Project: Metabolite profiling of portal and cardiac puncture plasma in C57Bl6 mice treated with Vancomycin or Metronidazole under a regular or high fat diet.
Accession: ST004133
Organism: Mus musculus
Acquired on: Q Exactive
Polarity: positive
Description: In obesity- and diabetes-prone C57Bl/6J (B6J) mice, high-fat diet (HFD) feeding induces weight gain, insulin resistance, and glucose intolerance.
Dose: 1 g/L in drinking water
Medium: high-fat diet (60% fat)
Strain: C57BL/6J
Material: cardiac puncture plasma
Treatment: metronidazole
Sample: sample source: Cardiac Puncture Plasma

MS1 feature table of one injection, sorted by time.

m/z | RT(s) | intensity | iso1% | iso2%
130.085 | 581 | 5.3e5 | - | -
267.105 | 581 | 2.9e5 | 14 | -
144.047 | 582 | 2.4e5 | - | -
122.071 | 582 | 1.1e6 | - | -
143.996 | 582 | 4.4e5 | 5 | -
75.099 | 583 | 4.4e5 | - | -
84.959 | 584 | 3.0e5 | - | -
527.658 | 587 | 3.0e5 | - | -
498.307 | 587 | 2.0e5 | 16 | -
75.099 | 588 | 4.7e5 | - | -
174.159 | 588 | 3.3e5 | - | -
527.992 | 588 | 2.7e5 | - | -
435.110 | 589 | 1.7e5 | 22 | 10
148.042 | 589 | 8.6e5 | - | -
413.128 | 590 | 2.1e5 | - | -
143.996 | 590 | 3.9e5 | - | -
84.959 | 595 | 2.6e5 | - | -
542.333 | 595 | 2.4e5 | - | -
276.153 | 595 | 2.3e5 | 15 | -
542.667 | 596 | 2.2e5 | - | -
128.070 | 596 | 1.8e5 | - | -
227.112 | 596 | 1.2e6 | 10 | -
512.982 | 596 | 2.0e5 | - | -
170.091 | 596 | 2.3e6 | - | -
75.099 | 597 | 3.9e5 | - | -
241.153 | 598 | 8.5e5 | - | -
373.216 | 598 | 3.5e5 | 18 | -
84.959 | 598 | 2.4e5 | - | -
75.099 | 599 | 4.0e5 | - | -
102.127 | 601 | 2.3e6 | - | -
84.959 | 602 | 2.5e5 | - | -
527.658 | 604 | 2.0e5 | 21 | -
124.086 | 604 | 1.9e5 | 10 | -
192.073 | 604 | 2.1e5 | - | -
124.086 | 604 | 1.9e5 | - | -
125.985 | 606 | 1.1e6 | - | -
102.127 | 607 | 2.2e6 | - | -
167.012 | 607 | 1.2e6 | - | -
125.985 | 607 | 1.1e6 | - | -
161.128 | 608 | 2.8e5 | - | -
75.099 | 609 | 4.7e5 | - | -
84.959 | 610 | 2.3e5 | - | -
240.179 | 610 | 2.2e5 | - | -
173.077 | 611 | 3.7e5 | - | -
167.012 | 611 | 1.2e6 | - | -
357.210 | 611 | 3.9e5 | 19 | -
128.070 | 614 | 1.6e5 | - | -
355.152 | 614 | 1.6e5 | 20 | -
75.099 | 615 | 4.2e5 | - | -
128.070 | 616 | 1.8e5 | - | -
128.070 | 617 | 1.6e5 | - | -
102.127 | 618 | 2.4e6 | - | -
188.114 | 619 | 1.9e5 | 17 | -
113.107 | 621 | 2.7e5 | - | -
143.996 | 622 | 3.2e5 | - | -
175.143 | 623 | 2.4e6 | - | -
176.146 | 624 | 1.9e5 | - | -
113.107 | 624 | 4.9e5 | 7 | -
102.127 | 625 | 2.3e6 | - | -
128.070 | 625 | 1.7e5 | - | -
102.127 | 628 | 2.3e6 | - | -
143.996 | 630 | 3.3e5 | - | -
128.070 | 630 | 1.6e5 | - | -
102.127 | 633 | 2.2e6 | - | -
75.099 | 633 | 4.5e5 | - | -
104.106 | 636 | 3.5e5 | - | -
296.064 | 637 | 1.6e5 | 12 | -
171.148 | 637 | 6.0e5 | - | -
170.091 | 638 | 3.6e5 | 8 | -
121.068 | 638 | 5.9e5 | - | -
75.099 | 640 | 4.1e5 | - | -
126.054 | 640 | 1.9e5 | - | -
128.070 | 640 | 1.7e5 | - | -
260.195 | 641 | 2.1e5 | - | -
102.127 | 642 | 2.3e6 | - | -
75.099 | 642 | 3.8e5 | - | -
75.099 | 642 | 4.4e5 | - | -
128.070 | 643 | 1.7e5 | - | -
102.127 | 644 | 2.2e6 | - | -
102.127 | 645 | 2.2e6 | - | -
171.148 | 645 | 5.9e5 | - | -
128.070 | 646 | 1.8e5 | - | -
75.099 | 646 | 4.5e5 | - | -
128.070 | 647 | 1.6e5 | - | -
102.127 | 648 | 2.1e6 | - | -
128.070 | 650 | 1.7e5 | - | -
212.103 | 650 | 1.6e5 | 8 | -
126.054 | 651 | 1.9e5 | - | -
79.021 | 653 | 2.6e6 | - | -
102.127 | 653 | 2.1e6 | - | -
123.593 | 654 | 1.7e5 | - | -
246.179 | 656 | 1.8e6 | 11 | -
123.593 | 656 | 4.7e5 | - | -
102.127 | 657 | 2.2e6 | - | -
125.985 | 657 | 9.0e5 | - | -
102.127 | 660 | 2.2e6 | - | -
205.153 | 660 | 4.0e5 | 10 | -
75.099 | 660 | 4.4e5 | - | -
102.127 | 661 | 2.2e6 | - | -
126.054 | 661 | 2.0e5 | - | -
75.099 | 665 | 4.3e5 | - | -
242.640 | 666 | 1.9e6 | 22 | -
84.959 | 666 | 1.9e5 | - | -
125.985 | 668 | 8.9e5 | - | -
102.127 | 668 | 2.2e6 | - | -
128.070 | 669 | 1.6e5 | - | -
118.085 | 670 | 1.9e5 | - | -
143.996 | 670 | 2.9e5 | - | -
79.021 | 671 | 2.6e6 | - | -
102.127 | 671 | 2.2e6 | - | -
129.101 | 674 | 7.7e5 | - | -
75.099 | 674 | 4.1e5 | - | -
128.070 | 675 | 1.7e5 | - | -
129.101 | 676 | 1.0e6 | 6 | -
184.072 | 676 | 1.3e6 | - | -
75.099 | 678 | 4.5e5 | - | -
75.099 | 679 | 4.3e5 | - | -
79.021 | 680 | 2.5e6 | - | -
214.646 | 680 | 3.4e5 | 23 | -
130.085 | 681 | 2.9e5 | - | -
125.985 | 681 | 8.8e5 | - | -
75.099 | 682 | 3.7e5 | - | -
128.070 | 682 | 1.7e5 | - | -
102.127 | 684 | 2.3e6 | - | -
128.070 | 686 | 1.7e5 | - | -
79.021 | 687 | 2.6e6 | - | -
84.959 | 688 | 1.9e5 | - | -
126.054 | 691 | 2.1e5 | - | -
75.099 | 691 | 3.7e5 | - | -
128.070 | 691 | 1.6e5 | - | -
118.064 | 692 | 1.7e5 | - | -
79.021 | 692 | 2.4e6 | - | -
179.127 | 692 | 2.6e6 | 18 | -
357.247 | 692 | 9.8e5 | 17 | 2
179.629 | 693 | 4.7e5 | - | -
128.070 | 695 | 1.7e5 | - | -
118.064 | 696 | 1.9e5 | - | -
141.958 | 696 | 3.2e5 | - | -
125.985 | 697 | 8.2e5 | - | -
128.070 | 697 | 1.7e5 | 9 | -
79.021 | 698 | 2.4e6 | - | -
171.184 | 698 | 3.4e5 | - | -
143.153 | 699 | 2.1e5 | - | -
102.127 | 700 | 2.2e6 | - | -
146.164 | 700 | 1.3e6 | - | -
128.070 | 700 | 1.8e5 | - | -
118.064 | 700 | 1.7e5 | - | -
125.985 | 701 | 8.6e5 | - | -
75.099 | 702 | 3.8e5 | - | -
128.070 | 702 | 1.6e5 | - | -
102.127 | 703 | 2.1e6 | - | -
128.070 | 705 | 1.7e5 | - | -
196.153 | 706 | 2.2e5 | - | -
369.247 | 706 | 1.7e5 | 19 | -
185.127 | 706 | 4.7e5 | - | -
75.099 | 706 | 4.2e5 | - | -
171.184 | 706 | 3.3e5 | - | -
102.127 | 708 | 2.2e6 | - | -
125.985 | 713 | 8.2e5 | - | -
102.127 | 715 | 2.1e6 | - | -
128.070 | 715 | 1.7e5 | - | -
79.021 | 715 | 2.4e6 | - | -
128.070 | 716 | 1.6e5 | - | -
141.958 | 718 | 3.8e5 | - | -
79.021 | 718 | 2.5e6 | - | -
128.070 | 720 | 1.6e5 | - | -
84.959 | 721 | 1.9e5 | - | -
79.021 | 721 | 2.3e6 | - | -
75.100 | 723 | 3.6e5 | - | -
102.127 | 723 | 2.1e6 | - | -
75.099 | 724 | 4.0e5 | - | -
102.127 | 725 | 2.3e6 | - | -
102.127 | 727 | 2.1e6 | - | -
75.099 | 727 | 4.2e5 | - | -
128.070 | 729 | 1.8e5 | - | -
79.021 | 729 | 2.5e6 | - | -
79.021 | 730 | 2.5e6 | - | -
158.026 | 731 | 1.2e6 | - | -
128.070 | 733 | 1.6e5 | - | -
118.064 | 734 | 1.7e5 | - | -
141.958 | 736 | 4.5e5 | 4 | -
143.996 | 737 | 2.8e5 | - | -
128.070 | 737 | 1.7e5 | - | -
79.021 | 738 | 2.6e6 | - | -
102.127 | 738 | 2.1e6 | - | -
125.985 | 738 | 8.5e5 | - | -
141.958 | 741 | 4.7e5 | - | -
79.021 | 741 | 2.5e6 | - | -
102.127 | 741 | 2.2e6 | - | -
79.021 | 743 | 2.4e6 | - | -
79.021 | 743 | 2.4e6 | - | -
128.070 | 743 | 1.8e5 | - | -
171.148 | 745 | 5.7e5 | - | -
75.099 | 746 | 4.1e5 | - | -
214.077 | 748 | 1.8e5 | - | -
75.099 | 748 | 4.0e5 | - | -
79.021 | 750 | 2.6e6 | - | -
102.127 | 750 | 2.1e6 | - | -
125.985 | 750 | 7.7e5 | - | -
128.070 | 750 | 1.7e5 | - | -
79.021 | 751 | 2.4e6 | - | -
75.099 | 751 | 3.5e5 | - | -
75.099 | 753 | 3.8e5 | - | -
141.958 | 754 | 5.2e5 | - | -
75.099 | 754 | 4.0e5 | - | -
128.070 | 758 | 1.6e5 | - | -
118.064 | 758 | 1.8e5 | - | -
79.021 | 759 | 2.5e6 | - | -
143.996 | 762 | 2.6e5 | - | -
79.021 | 762 | 2.4e6 | - | -
128.070 | 763 | 1.7e5 | - | -
79.021 | 763 | 2.3e6 | - | -
118.064 | 763 | 1.6e5 | - | -
163.132 | 765 | 6.7e5 | - | -
126.054 | 765 | 2.3e5 | - | -
141.958 | 765 | 5.4e5 | - | -
118.064 | 765 | 1.9e5 | - | -
79.021 | 767 | 2.6e6 | - | -
102.127 | 768 | 1.9e6 | - | -
125.985 | 769 | 7.2e5 | - | -
128.070 | 771 | 1.8e5 | - | -
102.127 | 771 | 2.1e6 | - | -
125.985 | 773 | 7.7e5 | - | -
75.099 | 773 | 3.8e5 | - | -
128.070 | 773 | 1.6e5 | - | -
279.684 | 774 | 2.1e5 | 35 | -
79.021 | 775 | 2.4e6 | - | -
126.054 | 775 | 2.1e5 | - | -
79.021 | 776 | 2.5e6 | - | -
75.099 | 777 | 4.1e5 | - | -
102.127 | 777 | 2.0e6 | - | -
79.021 | 777 | 2.2e6 | - | -
128.070 | 779 | 1.8e5 | - | -
79.021 | 780 | 2.6e6 | - | -
102.127 | 780 | 2.1e6 | - | -
125.985 | 780 | 7.5e5 | - | -
75.099 | 780 | 3.9e5 | - | -
141.958 | 781 | 6.0e5 | - | -
128.070 | 783 | 1.7e5 | - | -
125.985 | 783 | 7.0e5 | - | -
126.054 | 786 | 2.2e5 | - | -
171.148 | 787 | 5.2e5 | - | -
79.021 | 788 | 2.4e6 | - | -
125.985 | 788 | 7.2e5 | - | -
128.070 | 789 | 1.7e5 | - | -
214.099 | 790 | 1.7e5 | - | -
75.099 | 791 | 3.4e5 | - | -
128.070 | 791 | 1.7e5 | - | -
79.021 | 791 | 2.2e6 | - | -
125.985 | 791 | 6.9e5 | - | -
79.021 | 792 | 2.3e6 | - | -
75.099 | 793 | 3.6e5 | - | -
128.070 | 794 | 1.7e5 | - | -
102.127 | 795 | 2.0e6 | - | -
79.021 | 796 | 2.4e6 | - | -
163.132 | 796 | 7.3e5 | - | -
141.958 | 796 | 5.9e5 | - | -
171.148 | 796 | 5.7e5 | - | -
102.127 | 797 | 2.1e6 | - | -
125.985 | 798 | 7.1e5 | - | -
79.021 | 799 | 2.3e6 | - | -
128.070 | 799 | 1.8e5 | 8 | -
79.021 | 801 | 2.4e6 | - | -
126.054 | 801 | 2.2e5 | - | -
79.021 | 802 | 2.1e6 | - | -
128.070 | 803 | 1.7e5 | - | -
125.985 | 804 | 7.3e5 | - | -
143.996 | 804 | 2.4e5 | - | -
79.021 | 805 | 2.2e6 | - | -
128.070 | 805 | 1.7e5 | - | -
79.021 | 808 | 2.2e6 | - | -
125.985 | 811 | 7.1e5 | - | -
79.021 | 814 | 2.3e6 | - | -
128.070 | 816 | 1.6e5 | - | -
141.958 | 817 | 6.1e5 | - | -
143.996 | 817 | 2.4e5 | - | -
79.021 | 819 | 2.2e6 | - | -
102.127 | 819 | 2.0e6 | - | -
171.184 | 819 | 3.2e5 | - | -
141.958 | 820 | 6.2e5 | - | -
79.021 | 821 | 2.1e6 | - | -
102.127 | 822 | 2.0e6 | - | -
75.099 | 822 | 4.0e5 | - | -
128.070 | 823 | 1.8e5 | - | -
125.985 | 823 | 7.0e5 | - | -
141.958 | 823 | 6.3e5 | - | -
125.985 | 825 | 7.9e5 | - | -
128.070 | 826 | 1.8e5 | - | -
79.021 | 826 | 2.1e6 | - | -
125.985 | 826 | 7.0e5 | - | -
75.099 | 827 | 3.8e5 | - | -
102.127 | 828 | 1.9e6 | - | -
125.985 | 828 | 7.1e5 | - | -
79.021 | 829 | 2.0e6 | - | -
126.054 | 829 | 2.3e5 | - | -
129.101 | 830 | 3.6e5 | - | -
79.021 | 830 | 2.1e6 | - | -
79.021 | 832 | 2.2e6 | - | -
102.127 | 832 | 2.0e6 | - | -
143.996 | 832 | 2.4e5 | - | -
128.070 | 833 | 1.6e5 | - | -
102.127 | 834 | 2.0e6 | - | -
75.099 | 834 | 3.6e5 | - | -
128.070 | 836 | 1.6e5 | - | -
125.985 | 838 | 7.4e5 | - | -
128.070 | 840 | 1.6e5 | 9 | -
102.127 | 841 | 2.0e6 | - | -
79.021 | 842 | 2.1e6 | - | -
79.021 | 844 | 2.0e6 | - | -
102.127 | 845 | 1.9e6 | - | -
75.099 | 845 | 3.5e5 | - | -
128.070 | 846 | 1.7e5 | - | -
79.021 | 850 | 2.0e6 | - | -
102.127 | 850 | 2.0e6 | - | -
141.958 | 851 | 6.7e5 | - | -
79.021 | 852 | 1.8e6 | - | -
79.021 | 852 | 2.1e6 | - | -
214.077 | 853 | 1.9e5 | - | -
79.021 | 856 | 2.0e6 | - | -
75.099 | 856 | 3.6e5 | - | -
128.070 | 857 | 1.7e5 | - | -
75.099 | 859 | 3.6e5 | - | -
128.070 | 860 | 1.7e5 | - | -
102.127 | 860 | 1.9e6 | - | -
125.985 | 861 | 7.0e5 | - | -
79.021 | 861 | 2.0e6 | - | -
125.985 | 862 | 6.6e5 | - | -
102.127 | 862 | 2.0e6 | - | -
259.145 | 862 | 2.0e5 | - | -
102.127 | 864 | 2.0e6 | - | -
102.127 | 865 | 1.9e6 | - | -
79.021 | 865 | 1.9e6 | - | -
125.985 | 865 | 6.9e5 | - | -
128.070 | 865 | 1.6e5 | - | -
125.985 | 866 | 6.5e5 | - | -
102.127 | 868 | 1.9e6 | - | -
79.021 | 868 | 1.9e6 | - | -
125.985 | 868 | 7.1e5 | - | -
125.985 | 869 | 6.9e5 | - | -
102.127 | 869 | 1.9e6 | - | -
75.099 | 869 | 3.7e5 | - | -
75.099 | 870 | 3.5e5 | - | -
79.021 | 871 | 1.9e6 | - | -
125.985 | 873 | 6.8e5 | - | -
102.127 | 874 | 2.0e6 | - | -
79.021 | 875 | 1.9e6 | - | -
126.054 | 875 | 2.2e5 | - | -
128.070 | 875 | 1.7e5 | - | -
141.958 | 876 | 7.0e5 | - | -
102.127 | 877 | 2.0e6 | - | -
141.958 | 877 | 6.8e5 | - | -
118.064 | 877 | 2.0e5 | - | -
125.985 | 878 | 7.5e5 | - | -
79.021 | 878 | 2.0e6 | - | -
75.099 | 879 | 3.6e5 | - | -
75.099 | 879 | 3.7e5 | - | -
102.127 | 880 | 1.9e6 | - | -
128.070 | 882 | 1.6e5 | - | -
125.985 | 884 | 6.5e5 | - | -
128.070 | 884 | 1.6e5 | - | -
79.021 | 884 | 1.9e6 | - | -
182.984 | 884 | 1.5e6 | - | -
143.996 | 884 | 2.4e5 | 3 | -
102.127 | 885 | 2.0e6 | - | -
141.958 | 886 | 6.5e5 | - | -
75.099 | 886 | 3.8e5 | - | -
128.070 | 886 | 1.8e5 | - | -
79.021 | 887 | 1.7e6 | - | -
125.985 | 888 | 6.6e5 | - | -
125.985 | 891 | 6.9e5 | - | -
171.185 | 892 | 3.3e5 | - | -
102.127 | 893 | 2.0e6 | - | -
125.985 | 893 | 6.7e5 | - | -
118.064 | 893 | 1.8e5 | - | -
141.958 | 893 | 6.6e5 | - | -
102.127 | 895 | 1.9e6 | - | -
102.127 | 897 | 1.9e6 | - | -
79.021 | 897 | 1.9e6 | - | -
125.985 | 898 | 6.8e5 | - | -
125.985 | 898 | 6.8e5 | - | -
118.064 | 899 | 1.9e5 | - | -
128.070 | 899 | 1.7e5 | - | -
102.127 | 900 | 1.8e6 | - | -
79.021 | 900 | 1.7e6 | - | -
125.985 | 902 | 6.9e5 | - | -
102.127 | 902 | 1.9e6 | - | -
79.021 | 902 | 1.5e6 | - | -
126.054 | 902 | 2.3e5 | - | -
214.077 | 903 | 1.8e5 | - | -
79.021 | 904 | 1.7e6 | - | -
75.099 | 904 | 3.8e5 | - | -
126.054 | 904 | 2.0e5 | - | -
128.070 | 905 | 1.7e5 | - | -
102.127 | 906 | 1.9e6 | - | -
75.099 | 906 | 3.4e5 | - | -
125.985 | 908 | 6.5e5 | - | -
102.127 | 909 | 1.9e6 | - | -
79.021 | 909 | 1.7e6 | - | -
125.985 | 912 | 6.8e5 | - | -
128.070 | 912 | 1.6e5 | - | -
